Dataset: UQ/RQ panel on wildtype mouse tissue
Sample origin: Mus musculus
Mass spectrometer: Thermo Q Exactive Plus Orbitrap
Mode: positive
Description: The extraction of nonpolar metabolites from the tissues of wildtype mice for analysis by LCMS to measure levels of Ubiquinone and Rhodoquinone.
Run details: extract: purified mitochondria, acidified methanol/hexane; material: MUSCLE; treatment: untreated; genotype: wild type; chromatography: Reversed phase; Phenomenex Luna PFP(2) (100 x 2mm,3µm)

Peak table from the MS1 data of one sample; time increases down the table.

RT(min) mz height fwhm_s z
4.64 777.552 3.4e4 6 -
4.64 881.753 3.3e4 4 -
4.64 930.731 3.2e4 6 -
4.64 650.437 3.0e4 3 -
4.64 634.980 3.0e4 2 1
4.64 611.549 3.0e4 2 -
4.64 933.704 2.9e4 5 -
4.64 903.706 2.2e4 5 -
4.65 644.593 4.6e4 4 -
4.65 950.747 3.3e4 6 -
4.65 821.714 2.4e4 10 -
4.66 748.551 3.3e4 5 -
4.67 836.709 4.4e4 4 -
4.68 616.466 4.1e4 303 -
4.69 670.412 4.9e4 6 -
4.69 669.411 3.9e4 6 -
4.70 832.532 4.5e4 4 -
4.71 608.497 4.9e4 5 -
4.71 855.332 4.0e4 5 -
4.71 743.395 3.9e4 3 -
4.72 613.608 4.0e4 13 -
4.72 756.347 3.3e4 6 -
4.73 841.512 4.7e4 2 -
4.74 641.469 2.6e4 3 -
4.75 628.501 4.9e4 3 -
4.75 862.615 4.8e4 4 -
4.75 639.486 4.7e4 3 -
4.75 605.518 4.1e4 2 -
4.75 625.388 3.1e4 9 -
4.75 810.557 2.4e4 23 -
4.76 858.667 4.9e4 4 -
4.76 799.677 3.9e4 6 -
4.76 601.567 3.5e4 3 -
4.76 978.773 3.2e4 5 -
4.76 979.763 2.4e4 4 -
4.76 655.569 1.6e4 4 -
4.77 867.694 5.1e4 4 -
4.77 735.539 5.0e4 7 -
4.77 650.615 4.3e4 7 -
4.77 659.598 4.0e4 5 1
4.77 964.785 3.9e4 5 -
4.77 947.757 3.8e4 4 -
4.77 825.700 3.3e4 4 -
4.77 899.725 3.0e4 4 -
4.77 817.673 2.1e4 10 -
4.78 771.660 5.2e4 2 -
4.78 957.716 5.1e4 3 1
4.78 918.733 5.0e4 6 -
4.78 636.598 5.0e4 3 -
4.78 716.637 4.9e4 3 -
4.78 694.632 4.6e4 5 -
4.78 883.688 4.6e4 4 -
4.78 924.756 4.5e4 8 -
4.78 754.629 4.5e4 2 -
4.78 686.549 4.4e4 7 -
4.78 801.629 4.4e4 5 -
4.78 672.513 4.4e4 14 -
4.78 689.517 4.3e4 5 1
4.78 969.740 4.1e4 6 1
4.78 951.724 4.0e4 3 -
4.78 824.684 3.5e4 10 -
4.78 752.656 3.4e4 3 -
4.78 978.793 3.4e4 5 -
4.78 981.787 3.4e4 4 -
4.78 839.702 3.1e4 5 -
4.78 880.754 3.0e4 4 -
4.78 622.599 2.9e4 5 -
4.78 983.736 2.9e4 5 1
4.78 779.688 2.8e4 5 -
4.78 687.564 2.8e4 8 -
4.78 881.672 2.7e4 3 -
4.78 818.470 2.2e4 11 -
4.78 667.631 1.9e4 20 -
4.78 989.749 1.8e4 5 -
4.78 695.599 1.6e4 4 -
4.79 770.647 5.2e4 5 -
4.79 742.634 5.0e4 4 -
4.79 963.814 4.9e4 2 -
4.79 698.588 4.9e4 4 -
4.79 933.722 4.9e4 4 -
4.79 802.659 4.8e4 2 -
4.79 913.735 4.7e4 6 1
4.79 908.710 4.3e4 5 -
4.79 912.743 4.3e4 4 -
4.79 885.704 4.2e4 4 -
4.79 684.589 4.2e4 4 -
4.79 670.526 4.1e4 6 -
4.79 898.753 4.0e4 5 -
4.79 856.683 3.9e4 4 -
4.79 633.484 3.8e4 2 -
4.79 939.743 3.7e4 10 -
4.79 914.731 3.7e4 6 -
4.79 859.660 3.6e4 4 -
4.79 990.693 3.5e4 5 -
4.79 985.747 3.4e4 5 1
4.79 826.687 3.3e4 4 -
4.79 747.564 3.2e4 5 -
4.79 900.726 3.0e4 7 -
4.79 891.675 2.9e4 5 -
4.79 961.756 2.9e4 4 -
4.79 621.595 1.7e4 7 -
4.79 665.594 1.6e4 3 -
4.80 884.721 4.8e4 10 -
4.80 772.643 4.4e4 6 -
4.80 904.754 4.1e4 7 -
4.80 889.706 4.0e4 3 -
4.80 798.686 3.9e4 4 -
4.80 797.679 3.8e4 4 -
4.80 855.704 3.8e4 6 -
4.80 854.713 3.7e4 5 -
4.80 887.693 3.6e4 5 -
4.80 780.699 3.5e4 4 -
4.80 878.767 3.4e4 3 -
4.80 820.724 3.1e4 8 -
4.80 678.602 2.7e4 4 -
4.80 823.705 2.7e4 4 -
4.80 753.642 1.7e4 6 -
4.81 806.732 4.7e4 4 -
4.81 774.674 4.3e4 4 -
4.81 857.679 4.2e4 7 -
4.81 736.649 4.0e4 6 -
4.81 682.612 3.5e4 6 1
4.81 808.721 3.3e4 12 -
4.81 608.583 2.3e4 6 -
4.81 662.604 1.9e4 6 -
4.81 689.635 1.4e4 15 -
4.82 716.545 5.0e4 6 -
4.82 624.605 5.0e4 9 -
4.82 849.743 4.5e4 4 -
4.82 704.528 3.8e4 3 -
4.82 640.592 3.7e4 9 -
4.82 746.643 3.7e4 5 -
4.82 826.704 3.3e4 4 -
4.82 687.577 2.8e4 6 -
4.82 707.493 2.3e4 8 -
4.83 860.683 4.9e4 3 -
4.83 886.707 3.8e4 6 -
4.83 710.646 3.1e4 5 -
4.83 872.743 2.8e4 5 -
4.83 866.636 2.8e4 3 -
4.83 657.582 2.0e4 9 -
4.83 945.716 2.0e4 3 -
4.83 617.582 1.6e4 4 -
4.83 620.523 1.3e4 3 -
4.84 738.648 5.1e4 5 -
4.84 775.558 4.6e4 5 1
4.84 713.630 4.3e4 4 1
4.84 619.531 3.5e4 6 -
4.84 756.639 3.3e4 6 -
4.84 697.526 3.2e4 3 -
4.84 827.689 2.8e4 4 -
4.84 715.614 2.6e4 6 -
4.84 661.497 2.4e4 7 -
4.84 648.438 2.3e4 5 -
4.84 726.602 2.3e4 4 -
4.84 630.473 2.2e4 3 -
4.84 864.757 2.2e4 6 -
4.84 617.472 1.8e4 6 -
4.84 688.616 1.7e4 6 -
4.84 780.547 1.3e4 6 -
4.84 806.402 1.3e4 2 -
4.85 730.652 4.9e4 3 -
4.85 811.555 4.8e4 6 -
4.85 712.614 4.5e4 7 -
4.85 766.517 3.9e4 7 -
4.85 858.674 3.3e4 6 -
4.85 641.590 3.1e4 5 -
4.85 696.652 2.4e4 3 -
4.85 731.632 2.1e4 2 -
4.85 649.613 2.0e4 6 -
4.85 948.750 1.7e4 5 -
4.85 807.131 1.6e4 4 -
4.85 721.644 1.2e4 4 -
4.86 785.547 3.8e4 3 -
4.86 825.687 2.8e4 3 -
4.86 655.380 2.0e4 85 -
4.86 693.654 1.8e4 4 -
4.86 711.634 1.3e4 6 -
4.87 639.490 4.1e4 5 -
4.87 663.154 3.1e4 5 -
4.87 671.591 3.0e4 4 -
4.87 664.271 2.8e4 4 -
4.87 629.493 2.4e4 4 -
4.87 930.744 1.9e4 3 -
4.87 972.740 1.7e4 6 -
4.87 952.742 1.7e4 4 -
4.88 606.584 4.7e4 7 -
4.88 835.687 3.7e4 4 -
4.88 865.628 3.4e4 6 -
4.88 748.545 2.5e4 7 -
4.88 931.691 2.3e4 4 -
4.88 669.594 1.9e4 4 -
4.88 760.408 1.4e4 2 -
4.89 964.811 3.9e4 2 -
4.89 704.410 3.3e4 15 -
4.89 699.603 2.2e4 6 -
4.90 839.620 4.4e4 3 -
4.90 629.604 4.3e4 5 -
4.90 841.674 4.3e4 4 -
4.90 817.455 4.0e4 10 -
4.90 625.598 2.8e4 9 -
4.90 774.445 2.7e4 25 -
4.90 947.725 2.6e4 8 -
4.90 632.637 2.4e4 12 1
4.90 966.739 2.3e4 5 -
4.90 713.440 1.9e4 6 -
4.90 647.596 1.7e4 3 -
4.90 819.592 1.7e4 4 -
4.90 743.434 1.4e4 12 -
4.90 757.463 1.3e4 10 -
4.90 720.046 1.2e4 25 -
4.91 820.744 3.5e4 5 -
4.91 913.707 3.4e4 3 -
4.91 878.767 2.7e4 2 -
4.91 859.694 2.4e4 5 -
4.91 626.582 2.4e4 7 1
4.91 875.670 1.6e4 4 -
4.91 739.094 1.4e4 3 -
4.91 691.030 1.2e4 16 -
4.92 645.488 2.2e4 4 -
4.92 863.631 1.8e4 6 -
4.92 705.511 1.4e4 8 -
4.93 864.267 5.1e4 3 -
4.93 687.627 3.5e4 4 1
4.93 866.267 3.2e4 3 1
4.93 694.650 2.7e4 6 -
4.93 654.611 2.4e4 6 -
4.93 865.666 2.1e4 3 -
4.93 629.508 2.1e4 9 -
4.93 776.244 1.7e4 2 -
4.93 768.112 1.7e4 4 -
4.94 830.700 4.2e4 9 1
4.94 671.602 3.6e4 4 -
4.94 758.631 3.5e4 7 -
4.94 798.679 2.8e4 6 -
4.94 683.501 2.7e4 6 -
4.94 811.699 2.5e4 9 -
4.94 711.532 2.3e4 5 -
4.94 637.379 1.2e4 14 -
4.95 752.657 4.3e4 7 -
4.95 785.675 4.2e4 6 1
4.95 634.620 4.0e4 8 1
4.95 641.504 3.7e4 4 -
4.95 710.652 3.5e4 10 -
4.95 857.697 3.4e4 9 -
4.95 614.540 3.0e4 4 -
4.95 868.714 3.0e4 6 -
4.95 940.727 2.6e4 6 -
4.95 719.541 2.5e4 14 -
4.95 924.784 2.4e4 5 -
4.95 815.701 2.3e4 4 -
4.95 802.692 2.3e4 4 -
4.95 623.612 1.6e4 5 -
4.95 987.766 1.5e4 9 -
4.96 614.625 5.2e4 2 -
4.96 878.753 5.1e4 9 -
4.96 680.583 5.0e4 6 -
4.96 749.668 4.6e4 4 -
4.96 923.767 4.6e4 22 -
4.96 642.507 4.5e4 18 -
4.96 621.435 4.3e4 6 -
4.96 736.677 4.1e4 13 1
4.96 774.681 3.9e4 4 -
4.96 964.824 3.9e4 4 -
4.96 928.737 3.7e4 4 -
4.96 709.385 3.4e4 3 -
4.96 839.693 3.0e4 4 -
4.96 729.627 2.6e4 6 -
4.96 888.674 2.5e4 7 -
4.96 851.725 2.3e4 4 -
4.96 687.554 1.9e4 5 -
4.96 709.639 1.9e4 5 -
4.96 847.635 1.7e4 5 -
4.96 846.748 1.7e4 7 -
4.96 712.418 1.6e4 3 -
4.96 988.763 1.5e4 6 -
4.97 692.663 5.1e4 17 1
4.97 783.615 4.9e4 6 -
4.97 969.767 4.5e4 4 -
4.97 879.768 3.8e4 10 -
4.97 679.477 3.7e4 7 -
4.97 853.736 3.7e4 9 -
4.97 857.679 3.6e4 6 -
4.97 892.691 3.5e4 6 -
4.97 757.614 3.3e4 10 -
4.97 722.659 3.3e4 12 -
4.97 687.434 3.2e4 12 -
4.97 927.720 2.7e4 9 -
4.97 724.652 2.5e4 6 -
4.97 818.712 2.5e4 7 -
4.97 962.768 2.5e4 6 -
4.97 782.677 2.5e4 9 -
4.97 832.716 2.5e4 7 -
4.97 945.750 2.5e4 6 1
4.97 676.626 2.5e4 8 -
4.97 844.715 2.3e4 10 -
4.97 862.759 2.2e4 8 -
4.97 775.671 2.0e4 3 -
4.97 665.648 1.9e4 6 -
4.97 705.639 1.6e4 13 -
4.97 691.650 1.5e4 5 -
4.97 721.676 1.3e4 5 -
4.98 655.491 4.9e4 2 -
4.98 764.710 4.9e4 6 -
4.98 891.695 3.9e4 9 -
4.98 708.648 3.8e4 9 -
4.98 852.728 3.7e4 11 -
4.98 927.742 3.6e4 10 -
4.98 817.469 3.4e4 10 -
4.98 796.662 3.4e4 6 -
4.98 898.755 3.4e4 7 -
4.98 908.701 3.2e4 12 -
4.98 842.699 3.2e4 6 -
4.98 668.628 3.1e4 10 -
4.98 914.733 2.9e4 8 -
4.98 899.744 2.7e4 6 -
4.98 838.731 2.7e4 9 -
4.98 683.605 2.7e4 6 -
4.98 872.750 2.6e4 2 -
4.98 932.815 2.6e4 6 -
4.98 829.709 2.6e4 5 -
4.98 797.137 2.5e4 4 -
4.98 866.699 2.3e4 6 -
4.98 903.727 2.1e4 6 -
4.98 739.666 2.1e4 7 -
4.98 807.730 1.8e4 9 -
4.98 693.469 1.7e4 10 -
4.98 845.703 1.6e4 10 -
4.98 659.508 1.2e4 9 -
5.00 755.627 4.9e4 5 -
5.00 610.391 4.6e4 3 -
5.00 871.732 3.3e4 7 -
5.00 906.780 3.3e4 5 -
5.00 688.521 3.2e4 16 -
5.00 876.779 3.1e4 4 -
5.00 829.696 2.9e4 8 -
5.00 889.674 2.8e4 13 -
5.00 856.702 2.7e4 6 -
5.00 924.771 2.6e4 10 -
5.00 877.758 2.6e4 4 -
5.00 697.628 2.5e4 15 -
5.00 724.669 2.4e4 22 -
5.00 654.643 2.3e4 9 -
5.00 638.218 2.1e4 2 1
5.00 695.590 2.0e4 5 -
5.00 985.761 1.9e4 8 -
5.00 690.519 1.7e4 4 -
5.00 983.794 1.7e4 8 -
5.01 756.626 4.6e4 4 -
5.01 647.563 4.2e4 4 -
5.01 858.689 3.4e4 13 -
5.01 826.690 3.0e4 7 -
5.01 663.637 2.7e4 8 -
5.01 707.677 2.6e4 15 -
5.01 808.734 2.3e4 8 -
5.01 882.723 2.2e4 6 -
5.01 659.615 2.2e4 5 -
5.01 971.763 2.2e4 9 -
5.01 685.619 2.0e4 12 -
5.01 864.758 2.0e4 9 -
5.01 714.626 1.9e4 3 -
5.01 873.689 1.8e4 5 -
5.01 735.696 1.7e4 7 -
5.01 790.589 1.7e4 5 -
5.01 613.630 1.6e4 5 -
5.01 716.642 1.5e4 3 -
5.02 787.574 5.0e4 3 -
5.02 643.618 3.9e4 2 -
5.02 764.699 3.9e4 21 1
5.02 749.550 3.8e4 6 -
5.02 726.600 3.4e4 5 -
5.02 974.740 1.7e4 4 -
5.02 742.540 1.5e4 6 -
5.03 675.630 4.6e4 7 -
5.03 813.586 4.1e4 4 -
5.03 635.462 3.6e4 79 -
5.03 822.735 3.4e4 15 -
5.03 833.583 3.3e4 4 -
5.03 784.665 3.2e4 4 -
5.03 780.705 3.0e4 11 -
5.03 892.675 2.8e4 6 -
5.03 887.732 2.5e4 9 -
5.03 826.155 2.5e4 5 -
5.03 618.605 2.3e4 4 -
5.03 845.716 2.1e4 9 -
5.03 835.581 1.8e4 13 -
5.03 779.703 1.8e4 6 -
5.03 646.612 1.2e4 6 -
5.04 672.526 4.1e4 164 -
5.04 836.716 3.8e4 4 -
5.04 656.522 3.8e4 4 -
5.04 905.779 3.7e4 10 -
5.04 931.796 3.4e4 7 -
5.04 725.552 2.6e4 4 -
5.04 868.725 2.6e4 4 -
5.04 789.589 2.5e4 6 -
5.04 837.730 2.3e4 5 -
5.04 851.707 1.6e4 7 -
5.04 693.458 1.5e4 4 -
5.04 674.509 1.4e4 28 -
